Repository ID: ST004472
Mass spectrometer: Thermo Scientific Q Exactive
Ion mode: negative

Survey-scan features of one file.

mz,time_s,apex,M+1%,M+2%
192.061,695,7.0e4,-,-
96.977,695,6.6e4,-,-
225.051,695,5.7e4,-,-
207.002,695,5.3e4,-,-
80.916,695,5.1e4,-,-
174.954,695,4.7e4,-,-
136.891,697,4.5e5,-,-
225.015,697,2.2e5,-,-
92.928,697,1.4e5,-,-
238.067,697,1.1e5,-,-
157.098,697,8.4e4,-,-
132.900,697,8.0e4,-,-
200.054,697,7.6e4,-,-
121.944,697,6.9e4,-,-
137.891,697,5.6e4,-,-
78.919,697,5.3e4,-,-
173.957,697,4.8e4,-,-
329.152,697,4.5e4,-,-
220.971,697,4.4e4,-,-
99.020,697,4.2e4,-,-
173.056,698,1.3e5,-,-
148.906,698,1.2e5,-,-
203.868,698,1.2e5,-,-
130.040,698,7.8e4,-,-
130.134,698,5.9e4,-,-
218.103,698,5.7e4,-,-
176.027,698,5.1e4,-,-
290.037,698,4.7e4,-,-
210.015,698,4.6e4,-,-
196.025,698,4.5e4,-,-
302.155,698,3.9e4,-,-
171.066,699,1.9e5,-,-
127.076,699,9.6e4,-,-
114.056,699,8.3e4,-,-
139.043,699,6.1e4,-,-
280.077,699,5.6e4,-,-
209.934,699,4.7e4,-,-
176.983,699,4.6e4,-,-
210.931,701,2.2e5,-,-
222.015,701,1.6e5,-,-
174.030,701,1.2e5,-,-
235.181,701,5.8e4,-,-
192.911,701,5.2e4,-,-
356.064,701,4.3e4,-,-
304.039,701,4.1e4,-,-
154.947,702,3.1e5,-,-
166.014,702,8.4e4,-,-
286.912,702,6.4e4,-,-
314.053,702,5.9e4,-,-
156.005,702,5.2e4,-,-
180.030,702,4.0e4,-,-
138.019,704,3.8e5,-,-
135.894,704,1.6e5,-,-
195.905,704,1.2e5,15,-
201.049,704,8.7e4,-,-
232.924,704,5.8e4,-,-
141.071,704,5.7e4,-,-
250.981,705,1.4e5,-,-
188.905,705,7.0e4,-,-
224.056,705,6.3e4,-,-
237.950,705,4.9e4,-,-
99.006,707,3.0e5,-,-
139.999,707,5.1e4,-,-
165.019,708,2.5e5,9,-
140.964,708,5.7e4,-,-
236.953,709,2.1e5,-,-
196.994,709,1.9e5,-,-
181.009,709,1.5e5,-,-
313.931,709,1.4e5,-,-
232.979,709,8.8e4,-,-
204.970,709,7.6e4,-,-
278.000,711,2.9e5,-,-
187.097,711,1.1e5,-,-
256.995,711,8.3e4,-,-
272.883,711,8.1e4,-,-
246.981,711,5.1e4,-,-
240.964,711,4.6e4,-,-
320.047,712,7.9e4,-,-
252.978,712,5.2e4,-,-
348.139,714,2.6e5,13,-
347.140,714,8.6e4,-,-
116.972,715,1.3e5,-,-
312.988,715,1.3e5,-,-
192.958,715,5.6e4,-,-
326.049,715,5.0e4,-,-
285.001,717,2.4e5,-,-
160.089,717,1.1e5,-,-
118.969,717,4.2e4,-,-
74.999,718,2.9e5,-,-
225.054,718,1.4e5,-,-
77.015,718,1.1e5,-,-
145.030,718,1.1e5,-,-
475.132,718,9.3e4,-,-
207.058,718,9.2e4,-,-
283.141,718,7.1e4,-,-
407.136,718,6.9e4,-,-
469.224,718,5.4e4,-,-
534.222,718,4.0e4,-,-
115.040,719,4.4e5,-,-
470.227,719,3.0e5,-,-
156.027,719,1.7e5,-,-
158.939,719,1.4e5,-,-
331.096,719,6.1e4,-,-
267.000,719,4.7e4,-,-
250.076,721,3.0e5,-,-
214.833,721,1.9e5,-,-
142.051,721,6.3e4,-,-
381.009,721,5.0e4,-,-
240.155,721,5.0e4,-,-
247.946,722,1.7e5,-,-
246.065,722,7.6e4,-,-
137.986,722,5.9e4,-,-
242.052,722,5.3e4,-,-
258.073,722,5.3e4,-,-
158.033,722,5.1e4,-,-
185.158,724,4.4e5,-,-
219.945,724,5.2e4,-,-
144.111,724,4.1e4,-,-
219.009,725,4.1e5,-,-
222.943,725,1.8e5,-,-
301.151,725,1.0e5,-,-
116.025,725,7.7e4,-,-
219.175,725,6.9e4,-,-
251.097,725,6.4e4,-,-
261.083,725,5.7e4,-,-
103.022,726,3.9e5,-,-
196.061,726,3.1e5,-,-
110.045,726,3.0e5,-,-
77.015,726,2.8e5,-,-
212.834,726,2.4e5,-,-
123.092,726,2.3e5,-,-
277.087,726,1.6e5,-,-
229.066,726,1.6e5,-,-
205.867,726,1.0e5,-,-
215.032,726,9.8e4,-,-
174.037,726,9.0e4,-,-
326.097,726,7.3e4,-,-
249.075,726,6.6e4,-,-
308.128,726,6.1e4,-,-
121.041,726,5.9e4,-,-
210.076,726,5.6e4,-,-
102.046,728,3.3e5,-,-
225.054,728,2.3e5,-,-
327.088,728,2.1e5,-,-
281.107,728,2.0e5,-,-
205.051,728,1.2e5,-,-
249.068,728,9.4e4,-,-
105.032,728,9.3e4,-,-
331.181,728,6.6e4,-,-
167.134,729,3.7e5,-,-
94.038,729,3.2e5,-,-
149.112,729,2.4e5,-,-
316.170,729,2.2e5,-,-
334.127,729,2.0e5,-,-
223.155,729,1.8e5,-,-
261.092,729,1.7e5,-,-
86.051,729,1.7e5,-,-
278.117,729,1.5e5,-,-
185.112,729,9.8e4,-,-
185.038,729,9.4e4,-,-
382.145,729,8.6e4,-,-
305.023,729,8.1e4,-,-
90.028,729,7.8e4,-,-
200.087,729,7.3e4,-,-
186.082,731,4.2e5,-,-
479.259,731,3.7e5,-,-
243.090,731,3.4e5,-,-
369.153,731,3.4e5,-,-
143.023,731,3.2e5,-,-
123.005,731,2.7e5,-,-
413.115,731,2.6e5,-,-
184.153,731,2.5e5,-,-
88.039,731,2.1e5,-,-
228.082,731,2.1e5,-,-
564.233,731,1.8e5,-,-
365.146,731,1.5e5,-,-
246.103,731,1.3e5,-,-
370.935,731,1.3e5,-,-
274.087,731,9.3e4,-,-
232.013,731,8.7e4,-,-
116.035,731,8.3e4,-,-
180.041,731,8.2e4,-,-
373.125,731,8.1e4,-,-
281.037,731,7.6e4,-,-
185.029,731,7.2e4,-,-
403.086,731,4.4e4,-,-
245.042,731,4.4e4,-,-
72.993,732,4.5e5,-,-
110.045,732,3.8e5,-,-
201.071,732,1.2e5,-,-
307.113,732,1.2e5,-,-
159.077,732,1.1e5,-,-
222.059,732,7.3e4,-,-
138.067,732,7.0e4,-,-
168.070,732,6.7e4,-,-
112.999,732,6.5e4,-,-
216.830,732,6.3e4,-,-
89.016,732,5.8e4,-,-
273.103,732,4.8e4,-,-
267.066,732,4.0e4,-,-
